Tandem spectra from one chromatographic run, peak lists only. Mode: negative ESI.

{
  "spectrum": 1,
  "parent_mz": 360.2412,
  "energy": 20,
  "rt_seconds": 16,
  "data": [[100.046,999],[110.062,508],[126.064,508],[136.985,372],[158.041,390],[184.022,745],[188.071,474],[258.021,356],[267.039,745],[269.025,559]]
}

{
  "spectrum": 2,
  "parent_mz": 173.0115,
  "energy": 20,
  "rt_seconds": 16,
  "data": [[114.914,999]]
}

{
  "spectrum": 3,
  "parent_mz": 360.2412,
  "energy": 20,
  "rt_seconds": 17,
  "data": [[100.037,425],[202.020,452],[286.008,999],[302.042,330],[314.016,422],[316.024,365],[329.035,273],[330.015,262],[344.049,254],[346.069,262]]
}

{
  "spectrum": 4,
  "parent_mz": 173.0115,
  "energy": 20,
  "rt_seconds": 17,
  "data": [[124.991,999]]
}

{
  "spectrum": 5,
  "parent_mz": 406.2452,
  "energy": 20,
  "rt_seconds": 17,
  "data": [[165.023,545],[174.711,999],[211.047,666]]
}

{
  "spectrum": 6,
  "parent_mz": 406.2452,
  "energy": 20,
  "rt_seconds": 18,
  "data": [[153.013,250],[171.107,238],[189.075,226],[330.050,999],[379.207,345]]
}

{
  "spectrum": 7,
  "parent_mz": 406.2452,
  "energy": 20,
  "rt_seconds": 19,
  "data": [[227.035,999]]
}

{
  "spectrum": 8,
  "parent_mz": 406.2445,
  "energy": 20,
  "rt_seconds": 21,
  "data": [[212.996,999]]
}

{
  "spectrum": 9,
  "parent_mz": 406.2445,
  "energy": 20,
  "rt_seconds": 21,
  "data": [[379.975,999]]
}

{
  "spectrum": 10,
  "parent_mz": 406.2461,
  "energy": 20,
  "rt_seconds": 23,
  "data": [[171.108,575],[213.013,999],[361.195,549]]
}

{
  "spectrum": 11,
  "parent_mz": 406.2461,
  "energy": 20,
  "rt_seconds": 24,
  "data": [[222.974,999]]
}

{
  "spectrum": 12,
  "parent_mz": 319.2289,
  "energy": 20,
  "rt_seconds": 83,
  "data": [[137.095,999],[137.103,741],[176.847,255],[221.158,200],[241.189,145],[245.158,220],[257.238,215],[275.239,140],[301.215,395],[319.233,535]]
}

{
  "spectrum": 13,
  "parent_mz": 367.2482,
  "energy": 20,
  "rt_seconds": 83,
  "data": [[130.980,999],[168.887,400]]
}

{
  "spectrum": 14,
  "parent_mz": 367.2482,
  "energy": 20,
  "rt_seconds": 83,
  "data": [[254.089,666],[278.041,999]]
}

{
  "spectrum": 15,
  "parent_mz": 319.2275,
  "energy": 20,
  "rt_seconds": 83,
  "data": [[137.096,411],[181.129,112],[185.133,72],[195.180,72],[257.208,72],[257.240,79],[259.205,170],[271.169,119],[287.182,94],[319.223,999]]
}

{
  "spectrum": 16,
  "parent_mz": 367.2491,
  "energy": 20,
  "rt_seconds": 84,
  "data": [[180.834,999]]
}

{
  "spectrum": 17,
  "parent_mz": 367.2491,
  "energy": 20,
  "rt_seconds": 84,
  "data": [[125.098,999]]
}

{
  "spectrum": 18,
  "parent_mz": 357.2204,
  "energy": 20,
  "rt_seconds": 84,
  "data": [[99.924,999]]
}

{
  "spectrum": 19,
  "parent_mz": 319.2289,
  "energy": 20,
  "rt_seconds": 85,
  "data": [[124.085,169],[137.101,369],[190.982,246],[221.158,254],[242.197,154],[257.232,753],[258.228,615],[276.233,361],[301.207,177],[319.233,999]]
}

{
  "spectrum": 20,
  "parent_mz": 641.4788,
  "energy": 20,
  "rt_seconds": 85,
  "data": [[137.024,555],[199.134,500],[227.197,555],[251.194,777],[261.952,555],[352.889,805],[382.742,555],[497.199,999],[540.165,583],[546.523,583]]
}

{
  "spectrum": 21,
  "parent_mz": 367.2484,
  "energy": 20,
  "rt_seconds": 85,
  "data": [[139.076,892],[154.981,999],[282.797,714]]
}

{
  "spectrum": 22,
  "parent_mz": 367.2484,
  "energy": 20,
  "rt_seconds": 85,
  "data": [[367.234,999]]
}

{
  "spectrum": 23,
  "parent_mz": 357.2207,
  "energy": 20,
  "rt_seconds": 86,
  "data": [[284.025,999]]
}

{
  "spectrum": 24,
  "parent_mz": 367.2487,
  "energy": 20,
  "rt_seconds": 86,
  "data": [[324.241,999]]
}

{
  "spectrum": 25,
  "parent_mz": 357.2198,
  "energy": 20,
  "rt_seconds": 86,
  "data": [[161.926,428],[174.037,999]]
}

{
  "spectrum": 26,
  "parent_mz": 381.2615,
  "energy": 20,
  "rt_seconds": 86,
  "data": [[136.996,999]]
}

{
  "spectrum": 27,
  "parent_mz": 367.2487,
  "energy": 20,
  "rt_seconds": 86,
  "data": [[321.208,999]]
}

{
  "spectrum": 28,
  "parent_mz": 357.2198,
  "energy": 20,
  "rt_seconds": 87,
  "data": [[257.137,999]]
}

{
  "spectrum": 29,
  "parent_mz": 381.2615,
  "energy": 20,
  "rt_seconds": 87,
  "data": [[196.007,999]]
}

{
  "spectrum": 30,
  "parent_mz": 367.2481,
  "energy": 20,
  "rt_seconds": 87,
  "data": [[108.118,839],[125.004,759],[323.802,959],[360.216,999]]
}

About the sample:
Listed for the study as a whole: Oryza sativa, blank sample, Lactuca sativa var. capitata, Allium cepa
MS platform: Waters Xevo G2 Q-Tof
Run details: growth med: soil (promix and vermiculite); organism: Stevia rebaudiana; tissue: leaf, stem
Project: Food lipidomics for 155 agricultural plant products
